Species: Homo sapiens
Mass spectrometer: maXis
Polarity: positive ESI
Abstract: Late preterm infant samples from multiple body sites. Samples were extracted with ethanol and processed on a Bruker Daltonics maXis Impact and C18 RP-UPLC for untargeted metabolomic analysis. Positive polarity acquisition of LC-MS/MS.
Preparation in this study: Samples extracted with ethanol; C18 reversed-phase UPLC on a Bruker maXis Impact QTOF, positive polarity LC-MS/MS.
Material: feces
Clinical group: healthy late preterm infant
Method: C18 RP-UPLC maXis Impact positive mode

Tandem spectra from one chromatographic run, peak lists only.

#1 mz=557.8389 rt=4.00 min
73.0325,6%
87.0461,10%
89.0612,65%
102.0690,10%
124.0820,7%
131.0678,8%
133.0874,100%
144.0789,36%
146.0961,5%
149.0596,8%
161.1350,5%
166.0929,23%
175.0987,5%
177.1150,59%
188.1020,6%
210.1205,5%
218.1070,6%
221.1435,15%
233.0724,5%
240.1136,9%
259.0879,6%
265.1680,6%
277.0988,11%
287.1497,7%
337.1068,8%
366.2744,7%
384.2813,5%
555.2609,12%
556.2294,5%

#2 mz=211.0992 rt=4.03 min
77.0407,5%
95.0513,12%
105.0358,100%
106.0390,6%
149.0619,48%
150.0657,3%

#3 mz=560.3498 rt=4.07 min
73.0313,7%
80.0566,12%
87.0480,7%
89.0630,39%
102.0692,24%
109.1026,6%
126.0223,6%
127.1116,7%
133.0890,42%
135.1193,7%
146.0988,6%
149.0632,14%
155.1039,6%
158.1208,18%
162.1142,9%
163.0791,6%
167.0721,8%
177.1171,8%
185.1374,6%
233.0827,14%
247.1307,7%
249.1490,32%
293.1756,9%
337.1082,100%
338.1138,14%
349.1729,18%
349.2050,17%
350.2110,7%
351.2182,6%
353.1483,6%
459.3175,7%
557.3179,13%
557.3734,6%
558.3123,10%

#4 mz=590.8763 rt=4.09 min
73.0307,8%
80.0576,7%
87.0471,11%
89.0618,74%
102.0695,20%
107.0506,14%
124.0820,15%
131.0512,9%
131.0724,8%
133.0512,9%
133.0884,100%
144.0777,14%
146.0971,9%
149.0615,7%
155.1011,8%
166.0891,7%
177.1149,54%
187.1117,6%
221.1426,21%
249.1501,8%
251.1640,11%
279.1597,7%
282.0863,6%
283.1710,6%
285.0652,6%
307.1724,16%
317.1208,6%
337.1085,14%
338.1144,8%
349.1987,11%
365.1419,30%
383.2074,6%
385.1860,7%
387.1621,7%
588.3260,8%
589.3260,14%

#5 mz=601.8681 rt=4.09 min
73.0673,6%
87.0465,13%
89.0619,74%
102.0694,7%
124.0840,15%
133.0883,100%
134.0901,11%
144.0797,31%
146.0956,9%
149.0631,6%
155.1024,20%
163.0777,6%
166.0930,30%
175.0981,5%
177.1156,58%
178.1187,5%
181.0494,5%
188.1063,13%
199.1287,8%
210.1192,10%
221.1393,22%
261.1126,7%
267.0567,5%
287.1420,7%
289.1093,63%
289.1526,7%
290.1119,7%
291.1620,8%
299.1383,7%
337.1085,21%
349.2001,6%
365.1394,33%
366.1412,6%
407.0605,6%
507.2903,6%

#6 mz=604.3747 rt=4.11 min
80.0577,7%
87.0464,7%
89.0624,45%
102.0698,13%
121.1035,4%
124.0824,14%
126.0568,31%
133.0877,50%
135.1169,8%
138.0570,75%
139.0588,7%
144.0678,23%
146.0952,5%
149.0635,4%
149.1331,4%
155.1027,9%
168.0676,49%
169.0721,5%
177.1142,18%
178.1166,5%
186.0792,52%
187.0800,4%
189.1664,4%
204.0889,100%
205.0923,8%
221.1397,4%
222.1005,5%
261.1115,7%
285.2615,33%
289.1100,6%
291.1599,6%
293.1762,5%
337.1100,11%
365.1409,19%
366.1425,4%
601.3368,6%

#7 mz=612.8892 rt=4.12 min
73.0317,8%
80.0574,4%
87.0479,9%
89.0616,70%
102.0696,13%
107.0534,6%
117.0942,6%
124.0817,16%
131.0718,8%
133.0512,5%
133.0878,100%
134.0916,11%
144.0795,18%
146.0989,8%
155.1021,17%
166.0928,9%
168.1088,5%
175.0986,6%
177.1140,54%
178.1163,5%
189.1280,6%
199.1305,9%
221.1422,12%
223.1468,5%
265.1689,5%
283.1743,15%
303.1269,6%
315.0901,4%
337.1086,9%
570.2423,8%
581.3130,5%
588.2659,7%
609.3461,4%
610.3503,13%
610.8488,5%
611.3436,24%

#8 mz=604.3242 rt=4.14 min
84.0475,3%
89.0601,5%
95.0876,3%
96.0459,3%
98.0622,5%
102.0701,4%
109.1028,4%
123.1167,3%
126.0569,31%
127.0603,4%
133.0864,7%
135.1189,13%
138.0567,98%
139.0593,7%
144.0674,31%
147.1172,4%
149.1346,4%
161.1340,6%
163.1511,4%
165.1675,3%
168.0673,49%
169.0702,4%
175.1505,5%
186.0788,60%
187.0807,4%
189.1657,4%
203.1825,4%
204.0890,100%
205.0930,11%
222.0990,4%
229.1983,3%
285.2617,29%
286.2648,10%
337.1139,5%
365.1391,10%
601.3077,3%

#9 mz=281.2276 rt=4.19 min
91.0566,3%
95.0527,3%
105.0379,10%
105.0710,3%
106.0411,4%
107.0518,33%
109.0703,4%
110.0606,4%
112.0776,3%
121.0682,4%
123.0904,5%
131.0863,3%
133.0670,5%
133.1016,3%
135.0856,3%
135.1189,3%
146.0661,3%
147.0456,14%
147.0841,6%
149.0637,3%
149.1096,3%
151.1223,3%
152.1341,12%
161.0994,3%
165.1437,9%
167.1566,4%
179.1578,3%
197.0156,5%
215.0255,6%
235.2205,17%
236.2243,3%
261.2022,3%
263.2160,100%
264.2168,15%
279.2102,7%
281.2263,63%

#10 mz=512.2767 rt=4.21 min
119.0872,9%
121.0668,8%
126.0245,45%
135.0828,6%
147.0830,6%
159.1203,9%
171.1208,7%
173.0996,6%
175.1137,7%
185.1367,6%
197.1350,7%
199.1514,10%
208.0658,15%
209.1358,62%
210.1390,14%
211.1514,16%
223.1506,10%
225.1663,6%
227.1466,14%
241.1634,7%
281.2310,9%
295.2127,7%
299.2426,11%
315.2158,19%
333.2265,100%
334.2310,33%
335.2367,6%
337.2583,11%
351.2372,38%
352.2418,9%
355.2672,6%
458.2439,16%
462.2749,9%
476.2541,27%
477.2576,7%
480.2869,8%

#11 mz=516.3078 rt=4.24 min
126.0242,100%
127.0263,4%
128.0206,4%
133.1036,4%
135.1194,5%
145.1031,4%
147.1195,9%
149.1340,4%
159.1192,22%
161.1348,18%
173.1349,8%
175.1154,5%
175.1513,6%
177.1295,5%
185.1350,6%
189.1304,4%
199.1516,10%
208.0668,14%
209.1363,4%
213.1666,8%
227.1462,5%
227.1831,5%
300.1299,4%
309.2617,6%
314.1451,3%
319.2466,17%
320.2495,5%
337.2575,47%
338.2613,13%
355.2695,42%
356.2729,11%
462.2754,43%
463.2784,13%
464.2782,4%
480.2862,37%
481.2891,12%

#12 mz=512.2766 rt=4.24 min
119.0887,6%
126.0244,100%
133.1036,5%
135.1187,4%
145.1033,6%
147.1198,10%
159.1197,20%
161.1353,19%
163.1146,4%
173.1345,10%
175.1147,5%
175.1522,5%
185.1361,9%
199.1508,12%
208.0664,16%
209.1355,19%
211.1518,7%
213.1674,6%
223.1521,5%
225.1666,4%
227.1461,9%
241.1622,4%
309.2643,6%
315.2140,5%
319.2477,15%
333.2267,31%
334.2309,8%
337.2575,42%
338.2611,6%
351.2380,10%
355.2689,37%
356.2711,5%
462.2751,45%
463.2787,5%
476.2519,6%
480.2855,38%

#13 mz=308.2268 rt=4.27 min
122.0632,5%
123.0722,2%
136.0780,6%
179.1337,8%
192.1399,4%
262.2214,11%
263.2237,3%
272.2064,2%
290.2161,75%
291.2185,13%
292.2255,2%
308.2273,100%

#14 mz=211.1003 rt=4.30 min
77.0417,6%
95.0517,11%
105.0359,100%
106.0403,7%
149.0624,48%
150.0654,3%

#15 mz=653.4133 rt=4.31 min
126.0572,5%
138.0573,13%
144.0680,4%
168.0680,6%
186.0791,10%
204.0901,25%
205.0934,2%
337.1101,100%
338.1128,19%
339.1178,3%
414.3066,3%

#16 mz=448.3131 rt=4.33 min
107.0881,11%
119.0862,12%
121.1032,10%
131.0875,11%
133.1032,12%
143.0866,11%
145.1053,11%
147.1191,14%
157.1039,13%
158.0842,23%
159.1178,25%
161.1336,21%
171.1182,14%
173.1340,18%
177.1303,11%
185.1353,11%
189.1299,10%
199.1520,25%
209.1354,25%
211.1530,27%
213.1670,27%
225.1644,14%
227.1451,43%
227.1826,17%
229.1630,22%
237.1687,10%
241.1980,9%
243.1784,11%
319.2467,42%
320.2509,14%
337.2578,100%
338.2600,25%
355.2699,22%
412.2918,67%
413.2921,13%
430.3018,10%

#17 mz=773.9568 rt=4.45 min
126.0239,3%
208.0666,2%
227.1461,3%
319.2449,5%
337.2577,24%
338.2610,6%
462.2734,100%
463.2758,31%
464.2754,10%
465.2762,2%
480.2838,25%
481.2885,8%
482.2867,2%
498.2957,14%
499.2992,4%
511.2915,2%
516.3058,4%
538.2875,5%

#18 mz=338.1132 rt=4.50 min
85.0305,47%
95.0857,35%
105.0369,100%
121.0686,67%
124.0776,36%
133.0684,49%
136.1182,40%
138.0921,57%
149.0618,51%
150.9847,45%
151.1267,36%
153.1409,38%
165.1422,59%
167.0720,45%
215.0250,37%
233.1646,40%
275.2167,42%
293.2249,43%
302.2157,53%
319.2151,45%
319.2476,56%
320.2315,80%
336.2587,83%
338.1111,89%

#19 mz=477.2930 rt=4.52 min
105.0359,16%
163.0782,100%
164.0815,11%
239.1316,15%
240.1360,2%
283.2455,3%

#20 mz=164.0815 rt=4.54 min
77.0414,20%
95.0515,31%
96.0548,2%
105.0370,100%
106.0408,7%

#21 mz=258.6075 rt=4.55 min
77.0409,2%
95.0517,4%
105.0360,100%
106.0391,9%
112.9931,2%
151.0313,3%
160.9940,9%
163.0782,35%
164.0822,5%
179.0048,23%
197.0154,39%
198.0182,4%
211.0303,4%
215.0263,63%
216.0284,6%
229.0426,3%
233.0366,4%

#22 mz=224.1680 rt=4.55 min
91.0550,6%
93.0724,11%
94.0664,5%
97.0658,3%
105.0358,4%
105.0710,3%
106.0671,4%
107.0875,4%
108.0812,3%
115.0578,3%
117.0730,7%
118.0663,5%
119.0747,12%
120.0835,5%
121.0914,5%
122.0971,2%
131.0763,5%
132.0832,6%
134.0990,100%
135.1029,6%
144.0841,2%
145.0901,3%
146.0987,10%
147.1031,4%
148.1136,2%
152.1428,2%
158.0997,3%
173.1243,2%
188.1480,6%
206.1579,3%

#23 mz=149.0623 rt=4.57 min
77.0415,23%
95.0518,37%
105.0383,100%
106.0400,9%
149.0618,18%

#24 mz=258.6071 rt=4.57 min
77.0414,3%
95.0517,5%
105.0359,100%
106.0394,9%
133.0189,3%
151.0302,3%
160.9941,9%
163.0781,33%
164.0816,6%
179.0046,18%
180.0078,2%
191.0619,2%
193.0227,2%
197.0148,37%
198.0177,3%
209.0729,2%
211.0312,5%
215.0257,57%
216.0289,6%
229.0426,3%
233.0350,3%

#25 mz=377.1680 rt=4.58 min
105.0358,32%
149.0620,5%
151.0293,3%
160.9941,7%
163.0784,3%
166.0577,2%
173.0507,2%
179.0041,17%
191.0613,7%
197.0150,28%
197.0863,7%
198.0184,2%
206.0924,4%
209.0724,15%
215.0257,50%
216.0298,4%
233.0349,3%
237.0441,2%
249.1057,3%
255.0563,4%
258.1057,100%
259.1070,5%
277.0771,3%
295.0886,23%
296.0915,2%
313.1016,32%
314.1089,3%

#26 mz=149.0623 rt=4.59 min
77.0412,19%
78.0462,3%
95.0510,37%
96.0532,2%
105.0376,100%
105.0712,2%
106.0402,9%
149.0617,15%

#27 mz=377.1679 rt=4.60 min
105.0356,27%
145.0726,4%
149.0624,4%
151.0296,3%
157.0555,3%
160.9940,7%
163.0793,2%
166.0601,2%
173.0517,3%
177.0710,3%
179.0041,19%
180.0062,2%
191.0625,10%
197.0152,36%
197.0862,18%
206.0909,7%
209.0710,13%
215.0260,68%
216.0302,6%
233.0370,5%
237.0476,2%
255.0588,6%
258.1060,100%
259.1071,5%
260.1038,2%
277.0789,5%
295.0901,37%
296.0938,4%
313.1008,30%
314.1041,4%

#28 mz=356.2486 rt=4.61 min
77.0413,6%
79.0581,12%
81.0728,12%
83.0880,7%
85.0305,35%
91.0570,7%
93.0725,28%
95.0879,13%
97.0681,7%
99.0826,7%
105.0360,24%
105.0744,6%
107.0878,36%
109.1028,19%
111.0850,5%
129.0805,5%
133.1033,5%
135.1194,84%
136.1199,6%
144.1055,23%
145.1063,11%
147.1186,6%
149.1342,8%
153.1298,72%
162.1263,6%
163.0769,22%
173.0471,12%
197.0848,8%
210.1449,5%
215.0238,6%
232.1217,84%
233.1248,7%
279.1618,10%
297.1794,7%
309.2272,7%
356.2493,100%

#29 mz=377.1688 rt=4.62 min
105.0358,20%
145.0727,9%
154.0784,3%
157.0548,2%
160.9940,8%
163.0788,2%
173.0510,3%
179.0044,21%
189.0450,2%
191.0618,9%
197.0155,38%
197.0868,20%
198.0184,4%
206.0918,11%
207.0579,2%
209.0722,11%
215.0262,65%
216.0299,4%
233.0376,5%
237.0490,2%
255.0589,5%
258.1062,100%
259.1084,4%
277.0801,9%
289.1362,2%
295.0905,47%
296.0926,6%
313.1011,25%
314.1049,3%
319.0536,3%

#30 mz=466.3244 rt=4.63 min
76.0422,9%
109.1039,8%
145.1035,10%
147.1190,24%
149.1350,10%
157.1054,8%
158.0839,25%
159.1204,43%
161.1350,31%
163.0786,8%
173.1343,13%
175.1138,12%
177.1307,9%
185.1350,13%
189.1315,8%
199.1508,27%
209.1351,11%
211.1494,9%
213.1325,8%
213.1669,19%
225.1668,8%
227.1457,14%
250.1476,8%
261.1146,13%
295.2448,9%
309.2601,9%
319.2469,35%
320.2514,13%
337.2580,100%
338.2606,29%
355.2694,65%
356.2726,16%
412.2909,64%
413.2951,17%
430.3043,45%
431.3060,16%

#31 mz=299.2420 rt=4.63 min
81.0734,13%
95.0873,17%
105.0357,100%
105.0719,14%
107.0876,17%
109.1025,12%
119.0883,18%
121.1030,16%
131.0886,25%
133.1037,27%
135.1196,16%
143.0884,11%
145.1033,40%
147.1184,34%
149.1361,16%
157.1042,17%
159.1199,33%
161.1356,45%
163.0783,86%
164.0818,13%
171.1200,23%
173.1352,18%
175.1518,12%
185.1359,13%
187.1521,13%
189.1315,14%
199.1488,12%
201.1669,10%
211.1503,14%
213.1680,12%
225.1656,11%
241.1980,14%
255.2147,25%
257.2291,21%
281.2324,57%
299.2429,38%

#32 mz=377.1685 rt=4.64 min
105.0357,28%
136.0678,3%
145.0724,7%
154.0779,3%
157.0546,3%
160.9943,10%
163.0777,8%
166.0588,3%
173.0509,3%
179.0042,25%
189.0464,2%
191.0614,10%
197.0154,45%
197.0865,21%
198.0182,3%
206.0921,13%
207.0575,3%
209.0717,11%
215.0259,74%
216.0274,5%
233.0356,6%
255.0586,6%
258.1060,100%
259.1086,5%
277.0801,9%
289.1383,3%
295.0902,52%
296.0930,8%
313.1015,30%
314.1039,3%
319.0533,3%

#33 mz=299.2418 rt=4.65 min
81.0727,11%
91.0571,13%
93.0713,13%
95.0888,12%
105.0360,100%
105.0713,17%
107.0873,16%
109.1033,13%
119.0860,23%
121.1039,17%
131.0882,22%
133.1042,28%
135.1194,13%
143.0892,9%
145.1039,37%
147.1206,47%
149.1347,11%
159.1194,27%
161.1344,43%
163.0783,77%
163.1537,11%
171.1203,27%
173.1354,21%
175.1506,16%
185.1358,19%
187.1531,13%
199.1518,14%
203.1485,9%
215.0273,11%
243.0629,12%
253.1985,12%
255.2126,24%
257.2289,11%
281.2304,41%
297.2618,10%
299.2413,30%

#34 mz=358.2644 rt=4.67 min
67.0568,4%
81.0724,37%
82.0758,2%
83.0879,2%
85.0306,5%
95.0879,85%
96.0913,5%
105.0359,3%
137.1348,100%
138.1376,9%
144.1045,18%
145.0524,6%
155.1453,54%
156.1485,6%
163.0780,3%
299.1897,6%
358.2648,86%

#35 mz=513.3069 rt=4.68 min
85.0297,27%
119.0875,10%
121.1019,10%
126.0239,9%
130.0878,20%
133.1036,11%
141.0189,14%
144.1047,16%
145.1042,9%
147.1181,11%
157.1021,8%
159.1185,10%
161.1363,11%
163.0780,12%
189.1684,12%
208.0668,9%
213.1688,7%
227.1460,7%
253.1995,13%
255.2142,12%
257.2305,8%
261.1133,20%
267.1595,11%
274.1125,8%
281.2305,32%
283.2474,8%
299.2418,64%
300.2458,11%
317.2526,11%
333.2090,20%
337.2582,23%
351.1653,8%
369.2036,13%
387.2111,22%
462.2740,29%
513.3055,100%

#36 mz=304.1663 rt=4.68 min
81.0725,9%
83.0898,11%
93.0737,8%
105.0362,54%
112.9950,7%
121.0666,12%
123.0805,7%
133.0218,7%
160.9943,24%
165.1311,21%
173.0530,9%
179.0025,26%
191.0622,24%
193.1059,8%
197.0142,71%
199.0707,8%
209.0727,17%
211.0675,11%
213.0837,22%
215.0265,100%
218.0822,7%
229.0803,24%
231.0937,27%
233.0350,8%
243.0928,9%
247.0876,45%
251.1017,14%
253.1155,13%
269.1092,50%
270.1104,10%
271.1276,18%
273.1008,10%
287.1207,45%
288.1268,7%
288.2375,19%
295.0917,13%

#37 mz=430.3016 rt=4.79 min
105.0721,11%
119.0872,13%
131.0873,13%
133.1031,17%
145.1038,19%
147.1190,17%
149.0618,46%
157.1032,22%
158.0834,40%
159.1199,24%
161.1352,11%
171.1187,17%
175.1138,11%
183.1194,11%
185.1347,18%
199.1507,42%
209.1345,39%
211.1505,21%
213.1665,38%
225.1673,19%
227.1463,55%
227.1827,26%
229.1604,16%
235.1363,14%
237.1677,11%
241.1617,11%
241.2000,13%
243.1767,12%
295.2462,14%
319.2466,55%
320.2507,15%
337.2575,100%
338.2607,26%
412.2901,93%
413.2930,25%
430.3004,12%

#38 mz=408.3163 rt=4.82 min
100.0784,14%
105.0711,9%
107.0881,10%
119.0873,11%
133.1037,13%
145.1034,17%
147.1187,15%
157.1028,10%
159.1192,25%
161.1340,12%
171.1186,9%
175.1132,8%
183.1195,13%
185.1345,23%
187.1499,9%
199.1505,38%
209.1349,31%
211.1499,13%
213.1651,39%
223.1512,8%
225.1661,16%
227.1459,47%
227.1824,22%
229.1619,13%
241.1616,9%
241.1981,10%
243.1777,9%
293.2281,8%
295.2091,9%
295.2462,17%
319.2464,44%
320.2495,10%
337.2573,90%
338.2607,26%
354.2840,100%
355.2856,24%

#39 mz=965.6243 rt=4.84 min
319.2455,3%
337.2567,17%
338.2605,4%
412.2897,100%
413.2932,27%
414.2968,4%
430.3008,73%
431.3033,20%
432.3076,3%
448.3108,28%
449.3156,8%
464.2887,21%
465.2904,7%
466.3222,35%
467.3248,10%
482.2996,4%

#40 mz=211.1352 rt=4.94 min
77.0405,7%
79.0539,2%
81.0727,2%
83.0510,3%
91.0560,3%
95.0507,13%
105.0356,100%
106.0389,8%
149.0618,51%
150.0663,4%
